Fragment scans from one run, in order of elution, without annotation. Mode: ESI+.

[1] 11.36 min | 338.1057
261.1221; 100%
120.0780; 70%
144.0511; 33%
121.0635; 24%
113.0327; 19%
103.0510; 18%
118.0614; 11%
293.0951; 10%
136.0618; 9%
114.0563; 9%
147.0882; 9%
119.0483; 9%
336.1583; 8%
98.0443; 8%
262.1264; 8%
126.0270; 7%
107.0836; 7%
294.0839; 6%
93.0664; 5%
122.0852; 5%
108.0769; 5%
321.1034; 5%
277.1148; 5%
278.0793; 4%
132.0699; 4%
130.0659; 4%
104.9954; 4%
138.1174; 4%

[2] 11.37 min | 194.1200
121.0639; 100%
103.0515; 26%
122.0661; 11%
91.0488; 11%
93.0647; 5%
102.0436; 3%
104.0536; 2%

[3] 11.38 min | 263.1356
120.0779; 100%
107.0476; 72%
136.0742; 38%
261.1227; 38%
103.0515; 36%
121.0794; 15%
91.0491; 15%
114.0510; 14%
108.0518; 7%
263.1320; 7%
119.0497; 6%
104.0551; 6%
113.0321; 4%
137.0777; 4%
98.0452; 4%
118.0650; 4%
126.0401; 4%
115.0525; 3%
170.0700; 3%
131.0511; 2%
157.0994; 2%
190.1256; 2%
100.0687; 2%

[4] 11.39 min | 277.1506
107.0477; 100%
136.0756; 31%
91.0501; 15%
121.0623; 14%
119.0476; 14%
108.0486; 8%
137.0759; 6%
103.0532; 4%
114.0842; 4%
113.0316; 3%
118.0598; 3%
120.0524; 3%
92.0522; 3%
126.0922; 2%

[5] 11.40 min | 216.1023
150.0774; 100%
133.0484; 39%
106.0377; 32%
120.0433; 22%
115.0507; 17%
117.0571; 15%
151.0601; 9%
104.0463; 9%
130.0657; 6%
132.0546; 5%
121.0513; 5%
91.0474; 4%
160.0665; 4%
103.0513; 4%
105.0677; 3%
95.0580; 3%
108.0538; 3%
92.0438; 3%
116.0415; 2%
142.0658; 2%
144.0485; 2%
139.0712; 2%

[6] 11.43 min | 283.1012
136.0377; 100%
108.0424; 98%
126.0536; 28%
164.0338; 20%
124.0415; 15%
120.0665; 13%
102.0513; 11%
154.0559; 9%
106.0277; 9%
137.0386; 8%
146.0280; 6%
253.0911; 5%
118.0265; 5%
130.0622; 5%
109.0511; 4%
267.1131; 4%
127.0592; 4%
90.0281; 4%
103.0588; 3%
104.0438; 3%
165.0329; 3%
167.0600; 3%
155.0511; 3%
138.0496; 2%
266.0852; 2%
264.0981; 2%
281.1360; 2%

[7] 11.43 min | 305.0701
277.0760; 100%
103.0429; 89%
110.0542; 77%
288.0699; 75%
117.0656; 72%
119.0830; 55%
261.1110; 53%
247.0060; 49%
142.0463; 46%
160.0778; 46%
118.0288; 45%
123.0878; 44%
286.0590; 43%
122.0100; 41%
144.0436; 41%
156.0737; 41%
200.1000; 41%
270.1189; 41%
287.1137; 41%
138.0576; 41%
303.1570; 41%
259.1264; 40%
92.0464; 38%
107.0504; 38%
115.0529; 38%
130.0643; 37%
289.0977; 37%
268.0868; 36%

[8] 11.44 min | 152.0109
152.0145; 100%
107.0537; 41%
97.0085; 35%
125.0026; 32%
99.0050; 20%
109.0518; 18%
110.0294; 13%
98.0120; 10%
135.0524; 10%
133.0780; 10%
122.0607; 8%
94.9027; 6%
94.0619; 5%
125.0729; 5%
133.9972; 5%
134.9795; 5%
93.0505; 4%
97.8745; 4%
137.9753; 2%
148.0388; 2%

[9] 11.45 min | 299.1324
283.1082; 100%
130.0647; 46%
282.1281; 38%
132.0580; 20%
115.0501; 17%
117.0581; 13%
131.0658; 11%
118.0591; 10%
160.0788; 9%
299.1331; 7%
140.0536; 7%
103.0516; 7%
268.1129; 7%
267.1161; 7%
105.0612; 6%
185.0842; 6%
133.0609; 5%
284.1042; 5%
104.0403; 5%
120.0742; 4%
146.0598; 4%
116.0499; 4%
98.0599; 4%
142.0558; 3%
143.0696; 3%
297.1402; 3%
158.0625; 3%
167.0567; 3%

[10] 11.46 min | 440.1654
265.1115; 100%
123.0762; 83%
122.0673; 62%
121.0635; 55%
120.0748; 25%
261.1262; 24%
422.1651; 23%
323.1088; 19%
283.1151; 14%
110.0712; 11%
103.0499; 10%
262.1299; 9%
130.0614; 8%
438.1465; 7%
117.0598; 7%
267.1164; 7%
114.0510; 7%
138.0893; 7%
423.1620; 6%
280.0775; 6%
128.0574; 6%
93.0659; 6%
309.1102; 5%
99.0261; 5%
118.0546; 5%
324.1358; 5%
102.0315; 5%
361.0393; 5%

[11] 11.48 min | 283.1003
108.0420; 100%
136.0409; 65%
126.0510; 18%
140.0423; 12%
130.0605; 11%
120.0659; 11%
102.0490; 11%
267.1046; 9%
164.0432; 8%
118.0261; 7%
137.0345; 7%
124.0374; 7%
154.0502; 6%
239.0798; 6%
253.0820; 5%
106.0402; 5%
109.0451; 4%
101.0013; 4%
185.0744; 4%
146.0187; 4%
121.0556; 4%
168.0675; 4%
266.0721; 3%
139.0165; 3%
253.1556; 3%
166.1028; 3%
265.1031; 3%
281.1446; 3%

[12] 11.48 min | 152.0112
97.0082; 100%
125.0071; 53%
108.0569; 43%
109.0731; 41%
107.0531; 34%
106.0607; 30%
120.0327; 30%
96.8907; 29%
105.0614; 29%
94.0230; 28%
134.0059; 28%
98.0068; 23%
135.0969; 17%
126.0581; 12%
124.0919; 11%
70.9153; 8%
118.9205; 7%
60.0518; 5%
123.0593; 5%
145.9483; 5%

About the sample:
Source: Streptomyces
Mass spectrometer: GCT
Sample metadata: setting: marine sponge-associated; material: bacterial culture isolated from marine sponge
Title: Streptomyces from around Sabang island
